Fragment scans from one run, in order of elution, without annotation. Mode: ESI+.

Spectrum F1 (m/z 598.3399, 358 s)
#Peak m/z|Intensity
119.090|0.03
145.106|0.03
146.065|0.71
147.069|0.05
147.121|0.03
159.123|0.03
162.060|0.98
163.062|0.11
185.140|0.03
190.055|0.82
191.058|0.08
199.153|0.03
208.065|0.87
209.069|0.12
209.135|0.03
213.167|0.04
227.148|0.03
227.182|0.03
245.156|0.06
247.175|0.04
255.209|0.02
273.189|0.03
319.242|0.02
337.255|0.06
355.267|1.00
356.269|0.28
373.277|0.03
462.269|0.06

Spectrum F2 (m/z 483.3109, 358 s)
#Peak m/z|Intensity
95.091|0.02
109.107|0.02
119.092|0.02
133.106|0.03
147.121|0.02
149.101|0.08
181.985|0.02
185.139|0.02
189.130|0.03
199.997|0.02
203.058|0.04
206.104|0.02
317.183|0.05
333.243|0.07
335.193|0.25
336.197|0.06
353.203|0.14
354.210|0.03
435.248|0.03
442.200|0.03
447.238|0.02
460.204|0.14
461.210|0.04
467.207|0.04
478.216|0.09
479.219|0.03
481.292|0.10
483.310|1.00

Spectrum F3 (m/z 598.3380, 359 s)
#Peak m/z|Intensity
146.065|0.44
147.069|0.05
147.122|0.02
159.122|0.04
162.060|1.00
163.063|0.14
173.137|0.02
190.054|0.66
191.058|0.08
199.151|0.02
208.064|0.93
209.067|0.15
209.135|0.02
213.167|0.03
227.147|0.02
245.158|0.07
247.173|0.03
319.243|0.02
337.255|0.07
338.256|0.02
355.266|0.87
356.270|0.26
357.271|0.03
462.264|0.05
463.274|0.02
549.311|0.02

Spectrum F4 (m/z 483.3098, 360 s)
#Peak m/z|Intensity
107.090|0.03
149.100|0.14
150.098|0.03
181.982|0.03
189.129|0.05
206.106|0.05
299.143|0.05
317.179|0.11
333.243|0.08
335.138|0.02
335.192|0.33
336.197|0.08
353.200|0.26
354.205|0.07
409.354|0.04
442.202|0.04
447.257|0.03
460.207|0.21
461.209|0.06
462.342|0.04
467.203|0.06
478.217|0.20
479.223|0.07
480.230|0.03
480.359|0.03
481.250|0.03
481.295|0.08
483.311|1.00

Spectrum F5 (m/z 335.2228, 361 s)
#Peak m/z|Intensity
95.091|0.07
107.090|0.05
109.108|0.06
121.108|0.06
123.083|0.06
135.086|0.04
135.123|0.05
145.103|0.06
151.079|1.00
152.086|0.04
177.093|0.10
191.111|0.11
192.113|0.04
290.899|0.04
335.225|0.18

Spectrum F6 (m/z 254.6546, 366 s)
#Peak m/z|Intensity
79.060|0.29
81.075|0.37
91.060|0.30
93.076|0.45
95.091|0.43
105.075|0.50
107.091|0.59
109.106|0.43
119.092|0.32
123.044|0.25
130.050|0.32
136.051|0.24
137.059|0.33
143.059|0.41
144.067|0.27
147.120|0.29
150.069|0.26
170.083|0.45
171.091|0.32
177.091|0.28
178.098|0.32
184.098|0.42
189.046|0.22
193.043|0.29
203.062|0.26
216.133|0.32
217.081|0.32
225.136|1.00

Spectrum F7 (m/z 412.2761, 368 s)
#Peak m/z|Intensity
95.092|0.08
107.091|0.08
109.106|0.08
121.106|0.06
133.105|0.08
135.122|0.14
147.122|0.14
149.137|0.12
159.121|0.06
161.137|0.15
163.153|0.09
175.153|0.12
195.141|0.09
201.168|0.07
215.184|0.13
221.159|0.10
229.199|0.06
235.172|0.05
243.214|0.05
247.172|0.11
249.189|0.06
261.187|0.06
263.202|0.06
275.203|0.10
339.271|0.06
357.281|1.00
358.285|0.22
395.229|0.14

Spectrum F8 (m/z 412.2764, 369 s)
#Peak m/z|Intensity
95.091|0.10
107.091|0.06
109.106|0.09
121.105|0.08
133.106|0.09
135.121|0.17
147.121|0.19
149.137|0.13
159.122|0.07
161.138|0.13
163.153|0.09
175.152|0.10
187.151|0.06
189.170|0.05
193.127|0.06
195.142|0.07
201.168|0.07
215.183|0.12
221.157|0.08
243.214|0.06
247.173|0.12
249.188|0.07
261.188|0.07
275.204|0.10
339.270|0.07
357.282|1.00
358.285|0.25
395.228|0.12

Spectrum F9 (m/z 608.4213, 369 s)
#Peak m/z|Intensity
135.122|0.03
149.136|0.02
161.137|0.03
195.142|0.03
215.185|0.04
221.158|0.03
247.173|0.04
261.189|0.03
275.204|0.03
339.270|0.05
357.282|1.00
358.285|0.26
359.289|0.03
402.263|0.03
411.268|0.04
412.276|0.04
413.239|0.03
429.235|0.05
431.249|0.17
432.253|0.04
447.244|0.18
448.247|0.04
449.260|0.39
450.262|0.12
451.263|0.02
465.254|0.05
467.269|0.16
468.274|0.05

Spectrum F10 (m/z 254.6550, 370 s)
#Peak m/z|Intensity
81.076|0.32
91.059|0.34
93.076|0.55
95.091|0.54
105.076|0.44
107.091|0.75
109.106|0.39
119.090|0.45
121.106|0.40
130.051|0.46
133.107|0.38
143.059|0.48
145.106|0.33
147.122|0.35
161.137|0.38
170.082|0.60
177.091|0.49
178.098|0.35
189.050|0.37
193.042|0.35
197.105|0.39
199.069|0.39
203.064|0.37
207.060|0.39
217.079|0.47
225.136|1.00
231.094|0.46
234.142|0.31

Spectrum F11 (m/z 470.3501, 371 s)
#Peak m/z|Intensity
81.075|0.03
85.034|0.33
95.091|0.04
97.108|0.03
107.091|0.04
121.107|0.11
133.106|0.04
135.122|0.11
144.107|0.13
147.121|0.06
149.137|0.07
151.118|0.03
159.122|0.04
161.137|0.05
163.116|0.04
165.133|0.03
175.153|0.04
195.143|0.03
231.216|0.04
241.199|0.04
249.226|0.03
259.210|0.08
277.219|0.33
278.225|0.09
361.238|0.10
379.250|0.12
468.282|0.04
470.350|1.00

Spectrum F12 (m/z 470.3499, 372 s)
#Peak m/z|Intensity
81.076|0.05
85.034|0.30
93.075|0.05
95.092|0.04
107.090|0.05
109.106|0.05
121.107|0.14
133.106|0.08
135.122|0.16
144.107|0.11
145.109|0.04
147.122|0.05
149.138|0.07
151.117|0.05
159.123|0.06
161.138|0.05
175.152|0.04
241.201|0.04
259.210|0.08
277.219|0.35
278.223|0.07
361.241|0.08
379.252|0.08
431.248|0.07
447.244|0.04
449.258|0.04
450.262|0.03
470.350|1.00

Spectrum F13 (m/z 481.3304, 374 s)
#Peak m/z|Intensity
184.079|0.05
191.108|0.03
306.283|1.00
307.286|0.37
308.289|0.04
313.217|0.04
397.273|0.09
398.277|0.03
432.254|0.03
437.264|0.10
438.267|0.02
450.260|0.04
468.273|0.02
481.330|0.91

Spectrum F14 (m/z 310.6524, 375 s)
#Peak m/z|Intensity
95.092|0.05
105.075|0.09
107.089|0.13
123.049|0.29
131.090|0.06
145.105|0.14
147.122|0.11
157.107|0.06
159.121|0.07
161.139|0.06
184.011|0.12
185.137|0.05
186.028|0.18
199.151|0.06
202.023|0.20
204.038|0.19
220.032|0.33
222.048|0.17
230.016|0.20
238.043|0.29
239.182|0.06
240.059|0.26
248.027|0.54
249.028|0.05
254.207|0.08
266.037|1.00
267.040|0.08
284.045|0.10

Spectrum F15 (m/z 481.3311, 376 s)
#Peak m/z|Intensity
95.093|0.04
135.118|0.03
147.123|0.03
149.099|0.04
173.132|0.02
184.077|0.05
189.127|0.02
306.282|1.00
307.286|0.37
308.286|0.03
313.219|0.03
337.276|0.02
397.275|0.07
398.273|0.02
409.340|0.02
414.240|0.02
419.255|0.02
432.251|0.03
437.267|0.10
438.271|0.03
450.262|0.04
479.275|0.04
481.330|0.89

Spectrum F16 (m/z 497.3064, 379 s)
#Peak m/z|Intensity
121.104|0.03
131.075|0.12
163.113|0.03
165.093|0.05
181.087|0.05
184.078|0.11
195.008|0.09
201.101|0.06
230.124|0.06
317.182|0.03
327.193|0.04
333.242|0.09
335.191|0.04
353.204|0.04
354.206|0.03
355.271|0.03
357.284|0.03
367.221|0.08
385.228|0.04
407.274|0.04
449.261|0.05
461.296|0.30
461.798|0.16
462.269|0.03
462.299|0.04
494.335|0.04
495.309|0.60
497.309|1.00

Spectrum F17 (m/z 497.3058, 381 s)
#Peak m/z|Intensity
86.103|0.03
95.092|0.04
104.112|0.03
107.091|0.05
109.106|0.03
121.106|0.03
131.076|0.08
165.094|0.05
184.077|0.10
194.109|0.03
195.006|0.07
201.100|0.05
203.110|0.03
313.180|0.03
327.195|0.10
333.242|0.10
355.195|0.04
367.218|0.07
411.249|0.05
431.250|0.03
449.260|0.05
461.297|0.24
461.794|0.12
462.279|0.03
477.294|0.04
479.316|0.03
495.309|1.00
497.306|0.79

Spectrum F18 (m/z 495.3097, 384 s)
#Peak m/z|Intensity
104.113|0.01
107.091|0.02
121.105|0.02
135.123|0.02
149.137|0.02
161.137|0.01
165.097|0.03
184.078|0.03
191.110|0.02
195.005|0.02
327.196|0.05
328.196|0.02
333.240|0.03
355.190|0.04
356.195|0.01
357.283|0.02
367.224|0.04
411.253|0.12
412.254|0.04
413.246|0.01
431.255|0.02
449.260|0.02
457.334|0.02
461.287|0.02
461.797|0.01
477.299|0.01
493.302|0.03
495.310|1.00

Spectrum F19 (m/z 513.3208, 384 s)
#Peak m/z|Intensity
107.093|0.02
124.044|0.03
131.011|0.01
149.135|0.02
157.091|0.01
184.057|0.03
184.078|0.05
316.183|0.02
355.264|0.01
357.278|0.01
362.234|0.01
413.237|0.02
415.288|0.02
422.254|0.02
431.249|0.02
449.263|0.08
453.267|0.02
467.268|0.04
473.195|0.02
493.294|0.04
495.286|0.02
496.326|0.01
503.306|0.02
510.302|0.03
511.306|0.32
513.321|1.00

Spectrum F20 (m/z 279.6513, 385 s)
#Peak m/z|Intensity
81.076|0.06
86.103|0.16
95.091|0.11
104.113|0.40
105.076|0.06
107.088|0.07
112.997|0.18
118.925|0.09
125.005|0.33
131.007|0.24
136.936|0.26
139.036|0.06
149.017|0.16
154.947|0.17
162.952|0.15
163.020|0.06
166.069|0.07
172.956|0.17
180.962|0.25
184.077|1.00
190.966|0.09
192.962|0.08
198.972|0.20
210.971|0.11
216.984|0.22
225.137|0.08
228.981|0.09
240.103|0.10

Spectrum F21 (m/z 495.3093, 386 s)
#Peak m/z|Intensity
104.114|0.01
133.107|0.01
165.095|0.02
184.078|0.02
191.109|0.01
201.100|0.01
327.197|0.08
328.198|0.01
331.230|0.01
333.241|0.01
335.191|0.01
337.212|0.01
355.189|0.04
367.219|0.02
393.241|0.01
411.253|0.13
412.256|0.03
431.245|0.02
449.255|0.02
461.293|0.01
467.270|0.01
477.302|0.02
478.296|0.01
478.326|0.01
479.305|0.01
493.257|0.01
493.293|0.02
495.310|1.00

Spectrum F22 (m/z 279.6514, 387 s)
#Peak m/z|Intensity
81.077|0.06
86.102|0.20
93.076|0.06
95.093|0.11
104.112|0.49
105.074|0.06
112.996|0.22
118.926|0.12
125.005|0.26
131.006|0.17
136.937|0.23
139.038|0.12
149.017|0.12
154.946|0.14
162.951|0.16
163.022|0.06
166.066|0.06
167.028|0.06
172.956|0.20
180.962|0.21
184.078|1.00
190.967|0.14
198.972|0.30
210.973|0.09
216.983|0.22
225.135|0.09
228.982|0.12
240.102|0.08

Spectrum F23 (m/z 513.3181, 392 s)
#Peak m/z|Intensity
81.074|0.01
103.080|0.02
131.075|0.05
180.078|0.01
184.080|0.01
189.117|0.01
319.180|0.02
327.188|0.02
411.216|0.02
447.258|0.02
493.300|0.03
494.304|0.02
495.347|0.02
510.301|0.03
511.211|0.02
511.302|0.30
513.320|1.00

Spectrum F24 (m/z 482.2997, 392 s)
#Peak m/z|Intensity
109.107|0.03
131.074|0.08
133.104|0.03
147.120|0.03
149.104|0.04
151.118|0.03
159.121|0.04
175.117|0.03
184.079|0.08
189.130|0.03
201.103|0.03
230.126|0.07
307.283|0.05
308.298|1.00
309.298|0.15
310.303|0.04
327.193|0.04
333.239|0.04
411.328|0.09
446.289|0.24
446.790|0.17
447.294|0.05
463.283|0.06
464.289|0.04
465.303|0.03
479.283|0.04
480.277|0.04
482.299|0.87

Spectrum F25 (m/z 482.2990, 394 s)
#Peak m/z|Intensity
131.076|0.07
135.121|0.02
149.098|0.04
159.120|0.02
173.086|0.03
184.077|0.03
189.127|0.03
201.098|0.03
230.121|0.04
259.145|0.03
307.286|0.04
308.237|0.02
308.297|1.00
309.302|0.20
317.249|0.02
446.289|0.17
446.790|0.12
447.289|0.03
463.284|0.03
465.300|0.02
482.299|0.62

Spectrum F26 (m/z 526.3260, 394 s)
#Peak m/z|Intensity
103.080|0.02
109.107|0.03
131.075|0.08
147.120|0.02
161.137|0.03
165.096|0.03
173.089|0.01
181.080|0.02
189.169|0.01
194.112|0.03
201.101|0.05
230.121|0.04
255.140|0.01
259.140|0.03
284.158|0.02
313.175|0.01
319.179|0.02
393.206|0.02
481.278|0.01
490.313|0.32
490.817|0.16
491.320|0.05
491.822|0.02
503.309|0.02
509.295|0.02
523.318|0.01
524.289|0.02
526.324|1.00

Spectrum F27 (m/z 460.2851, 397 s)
#Peak m/z|Intensity
81.077|0.08
95.089|0.05
105.076|0.05
109.107|0.13
133.107|0.08
135.125|0.09
145.105|0.08
147.121|0.10
149.101|0.15
149.137|0.07
151.080|1.00
152.082|0.11
159.120|0.07
165.095|0.09
173.136|0.05
177.095|0.05
185.137|0.05
187.150|0.06
189.094|0.08
189.133|0.10
191.110|0.36
203.111|0.07
205.128|0.09
215.185|0.05
231.142|0.07
423.329|0.09
424.280|0.05
460.285|0.80

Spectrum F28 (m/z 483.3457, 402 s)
#Peak m/z|Intensity
121.104|0.03
123.085|0.02
232.147|0.02
308.298|0.21
309.304|0.09
333.241|0.06
340.282|0.03
446.284|0.04
463.293|0.03
481.331|0.19
483.344|1.00

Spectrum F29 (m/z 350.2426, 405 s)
#Peak m/z|Intensity
69.077|0.16
95.090|0.26
98.978|0.16
109.106|0.26
121.106|0.16
123.050|0.64
149.114|0.19
168.104|0.23
177.107|0.35
184.117|0.20
193.122|0.30
213.082|0.16
231.094|0.16
243.130|0.27
274.097|0.18
302.221|0.21
302.725|0.16
311.186|0.26
323.187|0.25
325.222|0.50
325.725|0.17
331.320|0.23
332.231|0.41
332.741|0.15
333.245|0.17
335.191|1.00
341.209|0.18
350.240|0.30

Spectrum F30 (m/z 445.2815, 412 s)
#Peak m/z|Intensity
109.109|0.05
119.091|0.09
121.107|0.07
131.088|0.05
135.087|0.06
135.122|0.07
147.123|0.08
149.101|0.15
150.103|0.06
151.081|0.08
159.120|0.08
165.095|0.32
174.096|0.06
175.153|0.06
181.087|0.06
189.132|0.10
194.111|0.11
201.098|0.14
201.169|0.06
202.106|0.07
203.116|0.06
203.149|0.06
230.121|0.16
255.212|0.07
409.268|0.27
409.770|0.15
425.340|0.13
445.282|1.00

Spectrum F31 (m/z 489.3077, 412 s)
#Peak m/z|Intensity
117.097|0.04
119.079|0.02
147.120|0.02
159.122|0.02
165.096|0.08
167.074|0.02
207.124|0.02
276.157|0.02
314.276|0.02
375.196|0.02
433.234|0.02
453.298|0.06
453.798|0.05
454.296|0.02
460.299|0.03
460.806|0.03
486.355|0.03
487.278|0.02
487.333|0.08
487.374|0.05
489.308|1.00

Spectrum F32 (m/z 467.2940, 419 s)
#Peak m/z|Intensity
98.989|0.05
149.101|0.07
155.018|0.10
252.135|0.04
292.303|0.06
337.205|0.04
389.219|0.06
411.358|0.04
427.281|0.04
438.289|0.04
465.302|0.14
467.293|1.00

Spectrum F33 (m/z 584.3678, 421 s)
#Peak m/z|Intensity
81.077|0.02
89.067|0.01
103.079|0.02
117.095|0.02
131.076|0.15
132.076|0.01
135.121|0.01
141.020|0.01
147.125|0.01
175.136|0.02
181.080|0.01
194.109|0.01
201.101|0.05
230.121|0.03
253.222|0.01
259.146|0.02
327.172|0.01
385.219|0.01
519.323|0.01
535.331|0.01
537.344|0.01
548.357|0.25
548.860|0.16
549.362|0.08
581.438|0.01
582.366|0.01
582.443|0.01
584.367|1.00

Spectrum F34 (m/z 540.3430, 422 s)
#Peak m/z|Intensity
103.082|0.02
131.075|0.15
133.092|0.01
189.117|0.01
201.102|0.02
230.120|0.03
259.137|0.01
347.204|0.01
385.223|0.01
451.273|0.01
476.337|0.01
504.332|0.29
504.834|0.16
505.331|0.07
505.839|0.01
540.341|1.00

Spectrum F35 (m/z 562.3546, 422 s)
#Peak m/z|Intensity
103.081|0.03
117.097|0.02
131.076|0.12
175.139|0.01
181.085|0.01
189.115|0.01
201.101|0.03
203.185|0.01
230.122|0.03
259.141|0.01
327.193|0.01
355.227|0.02
367.347|0.01
389.253|0.01
403.233|0.01
497.318|0.02
526.260|0.01
526.343|0.25
526.847|0.14
527.348|0.05
527.841|0.01
533.356|0.01
559.366|0.01
559.398|0.01
562.355|1.00

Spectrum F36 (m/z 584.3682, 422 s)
#Peak m/z|Intensity
81.076|0.01
95.090|0.01
103.082|0.03
131.075|0.07
132.078|0.01
141.024|0.01
181.087|0.01
189.169|0.01
194.110|0.01
201.102|0.02
223.130|0.01
230.118|0.01
259.143|0.02
317.207|0.01
493.312|0.01
537.321|0.01
548.356|0.22
548.858|0.13
549.363|0.04
549.867|0.01
555.367|0.02
555.872|0.01
584.367|1.00

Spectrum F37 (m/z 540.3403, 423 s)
#Peak m/z|Intensity
103.044|0.01
103.080|0.02
117.096|0.02
119.091|0.01
131.076|0.05
133.104|0.01
175.135|0.01
194.109|0.02
201.100|0.03
230.125|0.01
313.200|0.01
403.221|0.01
501.297|0.01
504.328|0.19
504.830|0.10
505.337|0.04
505.834|0.02
521.327|0.01
537.323|0.01
540.340|1.00

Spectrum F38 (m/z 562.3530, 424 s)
#Peak m/z|Intensity
81.036|0.02
109.109|0.01
117.096|0.02
131.076|0.07
149.137|0.01
165.096|0.01
175.137|0.02
201.102|0.03
227.184|0.01
230.121|0.02
339.221|0.01
355.248|0.01
367.333|0.02
385.350|0.01
403.243|0.01
526.343|0.16
526.844|0.11
527.343|0.03
533.348|0.01
559.350|0.02
560.336|0.01
562.353|1.00

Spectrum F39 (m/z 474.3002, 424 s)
#Peak m/z|Intensity
107.093|0.02
131.077|0.04
133.105|0.02
135.121|0.03
145.073|0.02
145.104|0.02
147.121|0.02
149.140|0.03
151.080|0.04
161.138|0.04
165.095|0.18
173.136|0.02
174.094|0.03
179.109|0.02
189.135|0.03
201.102|0.03
203.112|0.05
205.127|0.04
230.121|0.06
231.146|0.03
290.178|0.03
438.291|0.44
438.792|0.22
439.297|0.07
461.274|0.02
471.340|0.03
474.300|1.00

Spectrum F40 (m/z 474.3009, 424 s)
#Peak m/z|Intensity
81.077|0.03
93.077|0.02
109.107|0.04
119.091|0.02
131.076|0.05
135.122|0.02
139.027|0.02
145.106|0.02
147.121|0.02
151.082|0.02
152.037|0.02
165.095|0.19
173.137|0.02
174.094|0.02
177.097|0.02
181.085|0.04
194.108|0.04
201.100|0.07
203.114|0.03
230.122|0.05
231.143|0.03
252.151|0.02
259.141|0.03
281.144|0.02
438.290|0.39
438.792|0.22
439.292|0.06
474.302|1.00

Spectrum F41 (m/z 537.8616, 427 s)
#Peak m/z|Intensity
103.045|0.26
117.097|0.30
131.076|0.35
175.140|0.23
176.138|0.16
184.078|0.24
205.116|0.16
209.102|0.18
242.289|0.21
361.194|0.20
419.225|0.25
477.264|0.23
499.373|0.18
504.330|1.00
504.831|0.35
505.328|0.17
511.335|0.36
511.845|0.14
535.326|0.16

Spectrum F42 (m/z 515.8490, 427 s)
#Peak m/z|Intensity
103.046|0.29
103.082|0.18
117.098|0.48
131.075|0.27
175.139|0.30
233.173|0.17
249.109|0.17
317.166|0.18
375.202|0.40
389.252|0.19
478.288|0.18
482.318|1.00
482.821|0.41
483.318|0.17
489.318|0.72
491.292|0.19
513.322|0.42
513.353|0.45
514.260|0.50

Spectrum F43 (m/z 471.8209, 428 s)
#Peak m/z|Intensity
98.989|0.12
107.094|0.11
145.075|0.09
151.083|0.17
155.014|0.24
165.093|0.35
174.095|0.10
181.085|0.15
194.111|0.14
201.100|0.29
203.113|0.10
230.121|0.14
232.142|0.13
259.147|0.15
290.144|0.11
307.154|0.10
428.209|0.11
438.292|1.00
438.792|0.61
439.294|0.25
446.233|0.10
447.301|0.11
469.331|0.16

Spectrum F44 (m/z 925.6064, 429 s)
#Peak m/z|Intensity
922.010|1.00
923.013|0.27
924.017|0.04
925.609|0.60

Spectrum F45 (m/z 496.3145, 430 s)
#Peak m/z|Intensity
98.992|0.02
116.075|0.01
117.096|0.03
131.073|0.01
155.016|0.03
165.093|0.02
184.079|0.02
273.137|0.02
331.216|0.01
371.212|0.01
389.229|0.02
447.258|0.01
460.307|0.02
460.795|0.02
467.313|0.04
467.812|0.02
479.345|0.01
493.293|0.01
494.303|0.01
496.315|1.00

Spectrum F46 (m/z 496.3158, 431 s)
#Peak m/z|Intensity
86.102|0.01
87.050|0.01
95.092|0.02
98.992|0.01
116.078|0.01
117.059|0.01
117.096|0.02
155.015|0.04
165.095|0.01
175.135|0.01
184.077|0.02
194.111|0.01
273.107|0.01
331.181|0.02
331.216|0.01
389.213|0.01
435.251|0.01
447.263|0.02
460.300|0.02
460.814|0.02
467.310|0.04
467.810|0.02
493.299|0.02
494.293|0.01
494.331|0.01
496.315|1.00

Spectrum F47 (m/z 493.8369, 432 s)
#Peak m/z|Intensity
117.060|0.40
155.014|0.58
165.098|0.38
175.137|0.35
184.078|0.31
389.224|0.63
447.269|0.33
467.317|1.00
467.818|0.61
491.221|0.31
491.281|0.48

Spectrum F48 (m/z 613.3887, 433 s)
#Peak m/z|Intensity
85.068|0.01
103.081|0.02
117.096|0.01
131.075|0.17
151.080|0.02
175.137|0.01
181.086|0.01
189.116|0.01
201.101|0.03
230.124|0.01
239.150|0.01
259.136|0.01
288.166|0.01
317.178|0.01
319.174|0.01
327.179|0.01
403.232|0.01
441.335|0.02
577.376|0.20
577.877|0.16
578.380|0.05
578.877|0.02
611.342|0.02
611.395|0.01
613.387|1.00

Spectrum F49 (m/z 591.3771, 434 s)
#Peak m/z|Intensity
103.079|0.02
104.085|0.01
117.097|0.01
125.097|0.01
131.075|0.15
132.079|0.01
137.064|0.01
151.081|0.01
164.099|0.01
189.117|0.01
195.128|0.01
201.102|0.03
223.133|0.01
230.120|0.03
243.138|0.01
259.144|0.03
327.178|0.02
339.218|0.01
403.236|0.01
404.237|0.01
526.346|0.01
555.363|0.25
555.866|0.20
556.367|0.07
556.868|0.02
589.371|0.02
591.375|1.00

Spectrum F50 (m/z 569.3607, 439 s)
#Peak m/z|Intensity
85.069|0.01
103.045|0.01
103.081|0.01
108.091|0.01
117.096|0.03
131.075|0.02
142.942|0.01
157.107|0.01
165.097|0.02
175.135|0.02
242.290|0.01
259.140|0.01
303.147|0.01
331.214|0.01
361.184|0.01
419.228|0.01
429.281|0.01
477.271|0.01
487.318|0.01
533.346|0.04
533.852|0.02
534.358|0.02
534.842|0.01
540.356|0.03
540.855|0.01
569.361|1.00

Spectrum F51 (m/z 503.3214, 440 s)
#Peak m/z|Intensity
93.075|0.01
103.082|0.01
117.097|0.02
122.031|0.01
131.075|0.06
174.093|0.01
192.052|0.01
194.113|0.03
201.099|0.02
223.130|0.01
230.122|0.02
249.101|0.01
259.142|0.03
319.194|0.01
331.208|0.02
385.222|0.01
389.258|0.02
403.236|0.02
438.304|0.01
447.310|0.01
467.311|0.40
467.812|0.27
468.317|0.08
468.818|0.02
500.378|0.02
501.267|0.01
501.353|0.04
503.321|1.00

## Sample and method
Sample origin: Mus musculus
Mass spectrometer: impact
Preparation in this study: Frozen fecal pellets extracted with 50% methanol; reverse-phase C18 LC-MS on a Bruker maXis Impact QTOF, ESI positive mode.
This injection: latitude and longitude as deposited: 32.84 N, 117.26 W; infection phase: post; method: LC-MS C18 positive ESI, maXis Impact; treatment: uninfected control; extract: 50% methanol; material: feces; health: healthy; time: day 7 post-infection
MassIVE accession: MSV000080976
